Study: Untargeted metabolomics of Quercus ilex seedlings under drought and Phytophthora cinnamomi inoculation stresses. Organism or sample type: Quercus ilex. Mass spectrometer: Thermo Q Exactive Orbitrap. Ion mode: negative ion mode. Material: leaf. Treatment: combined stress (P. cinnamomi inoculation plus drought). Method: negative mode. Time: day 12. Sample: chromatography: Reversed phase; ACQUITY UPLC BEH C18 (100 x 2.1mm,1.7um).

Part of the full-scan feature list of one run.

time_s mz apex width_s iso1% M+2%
119 685.0572 5.5e5 29 67 -
119 746.0446 4.1e5 35 - -
122 142.9749 1.5e6 4 - -
124 204.9021 9.7e5 148 - -
124 293.8635 5.0e5 93 - -
124 112.9816 2.2e6 18 - -
124 291.8744 8.4e5 99 7 -
126 647.2036 1.9e6 14 - -
127 112.9818 2.5e6 23 - -
127 142.9749 1.7e6 7 - -
127 89.0244 1.3e6 44 - -
127 147.0662 1.2e6 12 - -
127 154.9281 7.7e5 30 - -
127 247.8577 7.0e5 95 - -
127 132.9462 3.6e5 24 - -
128 241.8919 3.9e6 148 - -
128 176.9358 3.4e6 54 - -
128 198.9178 7.0e5 35 - -
128 212.9107 6.9e5 33 - -
129 648.2072 5.1e5 16 34 -
129 269.0301 3.6e5 8 - -
131 145.9307 1.1e6 82 - -
132 637.0573 4.8e5 20 63 -
132 178.9777 4.0e5 162 - -
133 265.0927 1.3e6 11 12 -
133 112.9819 2.6e6 20 - -
133 421.1349 8.2e5 11 18 -
137 773.0913 5.6e5 16 92 -
138 331.0668 9.4e5 10 13 -
138 532.0489 2.5e6 13 43 -
139 96.9601 1.9e6 35 - -
139 167.0348 1.0e6 14 11 -
140 112.9896 1.8e6 120 - -
140 147.0662 1.6e6 9 8 -
140 123.0450 4.5e5 14 - -
141 164.0353 3.6e5 9 - -
143 933.0637 2.2e6 7 53 19
143 465.0203 1.1e6 7 51 -
143 526.0072 1.1e6 7 44 -
144 477.0192 1.9e6 7 39 -
144 205.0352 1.8e6 14 7 -
144 515.0163 1.4e6 7 55 -
144 538.4892 8.0e5 7 69 -
144 474.0255 4.3e5 7 42 -
144 1031.0403 4.2e5 6 38 -
145 317.0511 5.9e5 8 15 -
147 117.0556 3.0e6 8 6 -
147 112.9817 2.0e6 20 - -
147 550.0309 6.5e5 9 60 -
147 154.0508 4.3e5 9 - -
147 124.0403 3.9e5 10 - -
149 881.1931 4.1e5 8 50 -
149 411.0236 3.8e5 6 - -
150 536.0698 3.4e6 9 53 -
150 401.1087 3.3e6 7 20 3
150 645.1882 1.1e6 7 23 -
150 173.0818 6.6e5 12 - -
150 371.0980 5.3e5 16 23 -
150 851.0564 4.4e5 7 60 -
150 325.1062 4.4e5 7 - -
150 390.0228 3.8e5 6 42 -
151 881.0454 1.5e6 6 37 12
151 463.4920 4.5e5 7 60 -
151 783.5699 3.8e5 4 - -
152 475.0336 7.2e5 7 55 -
152 451.1457 5.0e5 7 - -
153 611.0675 7.5e5 5 63 -
155 112.9821 1.8e6 14 - -
156 381.1301 8.8e5 7 19 -
156 457.0600 8.0e5 7 17 -
156 111.0088 7.8e5 14 - -
156 164.0717 6.5e5 8 - -
156 411.0544 3.9e5 7 - -
156 441.0440 2.2e6 8 13 4
156 647.2039 5.2e5 7 30 -
156 341.0514 4.9e5 11 - -
156 217.0716 4.6e5 12 - -
156 173.0090 3.6e5 15 - -
157 903.1259 7.3e5 6 42 17
157 355.0668 4.7e5 11 17 -
158 671.0602 1.8e6 6 57 -
158 205.0716 4.3e5 13 - -
158 773.0914 4.2e5 11 82 -
158 183.0661 4.0e5 11 - -
159 532.0491 2.8e6 6 57 -
159 865.1985 2.2e6 7 54 16
159 543.0401 3.6e5 11 37 -
161 576.0532 2.3e6 5 53 -
161 538.0556 1.3e6 6 53 -
161 526.0568 7.4e5 5 51 -
161 587.0441 6.7e5 5 60 -
161 576.5233 5.6e5 6 55 -
161 707.0629 3.8e5 5 54 -
163 228.0513 1.3e6 11 - -
164 779.2463 4.6e5 6 38 -
164 563.1615 4.3e5 5 21 -
165 435.0931 6.7e5 8 24 -
165 423.0020 6.2e5 6 23 -
165 541.0545 4.1e5 7 37 -
166 419.0594 3.6e6 6 18 4
166 303.0508 2.1e6 8 13 -
166 112.9902 1.7e6 3 - -
166 341.0430 1.6e6 6 18 27
166 131.0348 1.4e6 8 7 -
166 142.9749 1.3e6 21 - -
166 181.0506 1.1e6 9 9 -
166 373.0538 1.1e6 7 19 -
166 368.0619 4.1e5 6 - -
166 435.1139 3.6e5 7 - -
167 78.9590 4.0e6 4 - -
167 405.0824 5.2e5 15 29 -
169 385.1349 2.6e6 7 16 -
169 401.1086 1.8e6 10 18 -
169 473.1067 1.7e6 7 16 -
169 437.1069 6.1e5 9 18 -
169 489.1225 5.7e5 6 19 -
169 411.1060 4.2e5 5 - -
169 591.1559 4.0e5 14 27 -
169 112.9815 1.9e6 16 - -
169 242.0670 4.4e5 14 - -
170 309.1189 6.8e5 13 16 -
171 591.1143 4.1e5 25 35 -
172 112.9822 2.2e6 9 - -
172 142.9749 1.4e6 5 - -
172 691.1070 9.2e5 16 40 -
173 173.0818 2.6e6 11 - -
173 295.1031 1.8e6 16 11 -
173 96.9601 1.6e6 4 - -
173 680.1011 9.2e5 11 77 -
173 112.9800 8.5e5 12 - -
174 483.0779 5.5e5 8 21 -
174 782.0601 5.3e5 6 71 -
176 377.0851 3.6e5 16 - -
177 279.1083 1.5e6 16 14 -
177 96.9727 4.4e5 19 - -
179 536.0698 3.4e6 10 61 -
181 112.9817 2.1e6 9 - -
182 194.9057 5.2e5 46 - -
183 216.9283 4.1e6 35 - -
183 198.9363 2.4e6 166 3 -
183 142.9749 1.5e6 6 - -
183 284.9157 7.9e5 32 - -
183 239.9029 7.8e5 148 - -
183 75.0087 6.4e5 18 - -
183 336.8870 4.6e5 25 - -
183 293.8635 4.5e5 24 - -
183 309.8793 8.8e5 36 - -
185 142.9749 1.4e6 25 - -
186 232.9442 1.1e6 40 - -
186 285.9084 8.3e5 40 - -
186 423.0335 7.3e5 20 18 -
186 439.0492 6.9e5 11 22 -
186 158.9784 4.5e5 92 - -
186 315.8449 3.7e5 24 - -
187 197.0454 4.7e5 20 - -
187 117.0555 3.9e5 12 - -
188 233.9305 3.9e5 153 - -
188 153.0556 3.7e5 20 - -
189 248.9602 6.9e5 40 - -
190 226.9274 5.5e5 90 - -
192 145.9307 1.1e6 21 - -
193 112.9816 2.1e6 19 - -
193 245.0429 5.4e5 9 - -
193 479.1405 4.0e5 5 17 -
194 112.9819 2.5e6 23 - -
194 503.1173 1.6e6 6 22 7
194 405.1399 6.6e5 6 17 -
194 355.0668 6.4e5 10 19 -
194 519.1326 5.6e5 7 22 -
194 441.1167 4.0e5 7 21 30
196 593.1297 1.3e6 9 36 8
196 112.9817 2.3e6 30 - -
198 423.0335 8.8e5 5 15 -
199 316.0327 2.8e6 4 28 -
199 591.1564 1.9e6 4 24 -
199 114.0558 7.7e5 11 - -
199 795.0824 6.0e5 4 82 -
199 757.0843 4.6e5 4 48 -
199 731.0503 4.4e5 4 - -
199 693.0544 4.2e5 4 61 -
200 527.0645 3.6e6 4 55 -
200 198.0771 2.3e6 10 11 -
200 701.0708 1.3e6 4 62 -
200 123.0450 4.9e5 8 - -
200 296.0538 3.8e5 9 - -
200 735.0537 1.3e6 4 67 -
200 697.0560 1.1e6 4 75 -
200 229.0327 5.5e5 7 - -
200 746.0436 3.6e5 3 90 -
201 309.1189 2.5e6 8 15 -
201 685.0571 8.2e5 4 54 -
201 843.0967 6.8e5 3 74 -
201 609.1253 3.6e5 6 - -
202 680.1013 2.0e6 4 70 -
202 550.0310 1.2e6 5 52 -
203 782.0602 2.0e6 3 88 -
203 672.1022 6.3e5 6 51 -
204 318.0980 6.6e5 4 24 -
204 363.1296 6.3e5 4 - -
204 659.0491 4.8e5 4 - -
204 321.0725 3.9e5 7 - -
205 463.1093 8.0e5 3 - -
205 597.1064 6.0e5 4 49 -
205 112.9931 3.9e5 21 - -
205 393.0496 3.5e6 4 15 -
205 671.0964 1.3e6 3 68 -
205 881.1932 8.6e5 6 46 20
205 660.0559 4.3e5 4 40 -
206 401.1087 3.2e6 7 20 -
206 881.0455 1.2e6 5 43 16
206 487.1096 1.0e6 3 - -
206 783.5696 8.1e5 3 - -
206 323.1345 6.4e5 7 - -
206 781.0526 6.4e5 3 - -
206 390.0226 5.8e5 5 30 -
206 851.0559 5.8e5 4 32 -
206 463.4921 4.6e5 6 46 -
206 994.1000 4.1e5 5 100 -
206 425.0246 3.6e5 7 - -
207 218.1032 2.6e6 5 7 -
207 830.0972 1.5e6 5 80 -
207 483.0779 1.3e6 6 24 -
207 215.0326 5.5e5 4 - -
207 631.0589 3.6e5 8 47 -
208 748.1095 1.8e6 3 87 -
208 497.1300 1.8e6 3 21 -
208 451.1244 1.4e6 7 24 8
208 576.1269 1.1e6 4 70 -
208 299.0770 8.0e5 5 - -
208 185.0429 8.0e5 4 - -
208 360.1298 5.9e5 7 - -
208 466.9893 4.8e5 6 - -
208 549.1024 4.6e5 4 - -
208 335.1344 3.8e5 4 - -
209 475.0335 3.5e6 5 52 -
209 536.0698 1.5e6 3 60 -
209 951.0742 1.1e6 10 48 18
209 541.0257 8.4e5 4 49 -
209 198.0406 6.7e5 5 - -
209 449.1299 4.1e5 7 - -
209 184.0613 3.8e5 4 - -
210 405.0495 2.9e6 7 15 3
210 732.0963 1.4e6 6 81 -
210 533.0699 9.7e5 6 - -
210 849.1280 6.0e5 4 30 -
210 674.0640 5.5e5 4 90 -
210 316.0327 3.0e6 8 32 -
210 327.0507 2.1e6 7 20 -
210 279.1083 1.5e6 4 11 -
210 834.1098 1.5e6 3 84 -
210 561.0651 1.5e6 7 17 -
210 651.5212 1.4e6 5 67 -
210 509.0932 7.9e5 7 22 -
210 978.1415 6.2e5 3 103 -
210 731.0496 4.2e5 8 - -
210 395.1345 4.0e5 6 - -
210 619.0635 3.9e5 8 54 -
211 601.0546 4.1e6 4 61 -
211 662.0418 1.6e6 4 57 -
211 659.0597 1.0e6 4 59 -
211 609.0521 7.1e5 4 65 -
211 647.0473 6.4e5 4 56 -
211 919.1018 5.5e5 3 - -
211 677.5063 4.2e5 5 88 -
211 674.5243 3.8e5 4 80 -
212 405.0824 3.2e6 6 22 -
212 617.0685 1.9e6 3 71 -
212 503.0599 4.2e5 5 - -
212 91.4604 3.5e5 8 - -
213 754.0913 1.1e6 6 74 -
213 467.1194 1.0e6 3 22 -
213 160.0403 4.3e5 4 - -
213 676.0811 4.2e5 4 91 -
213 302.0069 3.6e5 5 - -
214 204.0301 3.1e6 4 11 -
214 112.9821 2.1e6 26 - -
214 618.0558 1.0e6 3 50 -
214 411.1295 5.2e5 5 - -
214 606.1613 5.0e5 3 - -
214 486.0248 4.6e5 3 - -
214 123.0450 4.3e5 4 - -
214 584.1249 3.9e5 12 81 -
214 433.0985 3.8e5 5 - -
215 353.0875 2.5e6 6 15 -
215 211.0611 1.3e6 4 13 -
215 576.6285 3.9e5 4 - -
215 593.1298 1.4e6 6 30 8
215 355.0669 1.3e6 6 21 -
215 419.0983 8.4e5 7 23 -
215 443.1769 5.3e5 6 - -
216 664.0704 3.7e6 3 61 -
216 279.1083 1.1e6 5 - -
216 313.0563 5.2e5 4 - -
216 671.0966 4.6e5 7 77 -
216 675.5931 3.8e5 3 - -
217 689.0693 4.4e5 4 63 -
217 671.0609 4.1e5 6 75 -
217 594.9921 4.0e5 5 66 -
217 392.0386 3.6e5 3 - -
218 785.0844 5.0e5 4 - -
218 723.1564 4.5e5 15 46 -
218 465.1040 4.4e5 6 27 -
219 137.0243 1.4e6 7 - -
219 145.0505 1.3e6 5 - -
219 599.1165 1.3e6 7 42 12
220 865.1983 3.2e6 7 48 18
220 708.0785 2.0e6 7 83 -
220 183.0297 2.0e6 6 10 -
220 357.0825 1.9e6 6 17 -
220 563.0267 5.1e5 3 - -
220 525.0299 5.1e5 4 37 -
220 463.0884 5.1e5 7 32 -
220 455.0595 4.9e5 7 - -
220 686.5667 4.6e5 4 - -
220 591.1144 4.1e5 8 - -
220 531.0544 2.4e6 6 22 9
220 327.0508 1.4e6 6 16 -
220 203.0561 9.3e5 5 - -
220 745.1400 6.9e5 5 32 -
220 469.0541 6.6e5 5 - -
220 437.1086 5.9e5 6 24 -
220 389.1452 5.7e5 5 - -
220 652.1330 5.2e5 6 65 -
220 435.1507 5.1e5 5 - -
220 501.0651 4.5e5 5 - -
220 415.0670 4.5e5 6 - -
220 795.0798 4.5e5 10 78 -
220 403.1243 4.0e5 7 - -
220 441.0821 3.9e5 6 - -
220 508.1009 3.8e5 3 50 -
220 547.0704 3.6e5 5 - -
221 620.0726 7.0e5 13 62 -
222 281.0301 5.5e5 5 - -
223 323.0411 7.7e5 4 - -
223 301.0594 6.3e5 4 - -
223 617.0488 4.3e5 4 47 -
224 169.0141 2.8e6 5 8 -
224 271.0700 1.8e6 5 13 -
224 419.1193 1.6e6 7 21 -
224 343.1031 1.5e6 5 16 -
224 371.0980 4.8e5 6 - -
224 250.9960 4.1e5 4 - -
224 247.1185 3.9e5 5 - -
225 181.0505 3.7e6 5 9 -
225 383.0981 3.2e6 6 20 -
225 173.0089 2.0e6 6 6 -
225 481.0752 1.4e6 6 23 -
225 142.9984 7.3e5 6 - -
225 224.0562 7.0e5 4 - -
225 497.0913 5.7e5 6 42 -
225 365.1351 4.0e5 5 - -
225 419.0748 3.6e5 6 - -
225 255.0508 4.3e5 6 - -
226 645.1224 3.1e6 13 33 8
226 691.1282 2.0e6 7 34 -
226 613.1118 1.5e6 7 30 34
226 575.1191 1.5e6 14 - -
226 695.0708 7.4e5 13 - -
226 697.0949 6.3e5 14 33 -
226 753.1302 5.5e5 5 43 -
226 676.0524 5.1e5 14 68 -
226 588.5650 5.0e5 9 - -
227 576.1254 1.1e6 12 70 -
227 355.0668 9.9e5 7 16 -
227 707.1612 5.6e5 8 46 -
228 313.0564 4.9e5 5 - -
228 451.1243 3.8e5 13 - -
229 241.8920 1.2e6 28 - -
229 299.0770 1.0e6 5 - -
229 528.0358 9.3e5 4 59 -
229 375.0719 6.3e5 5 25 -
229 158.0821 6.0e5 4 - -
229 725.2081 5.3e5 4 36 -
230 112.9818 2.0e6 16 - -
230 216.9283 1.5e6 20 - -
230 239.9029 3.6e5 23 - -
230 933.0639 2.9e6 4 94 -
230 512.0592 2.5e6 5 47 -
230 383.0383 1.9e6 5 14 -
230 353.0487 1.0e6 5 15 -
230 221.9467 9.2e5 30 - -
230 751.1512 6.7e5 8 48 25
230 963.1751 5.4e5 4 50 -
230 515.1015 5.0e5 5 - -
230 545.0914 3.9e5 5 - -
231 587.0572 3.1e6 5 63 -
231 664.0707 2.2e6 4 70 -
231 982.0528 4.5e5 4 71 -
232 624.0755 3.0e6 6 62 -
232 183.0661 1.6e6 4 - -
232 475.0336 1.0e6 5 42 -
232 739.1877 8.9e5 9 - -
232 217.1080 5.5e5 5 - -
232 407.0982 4.2e5 5 - -
233 112.9815 2.2e6 11 - -
233 183.0297 1.2e6 5 - -
233 652.5594 5.9e5 4 52 -
233 672.1041 5.2e5 4 68 -
233 614.5612 5.0e5 6 51 -
234 725.1721 1.4e6 9 38 9
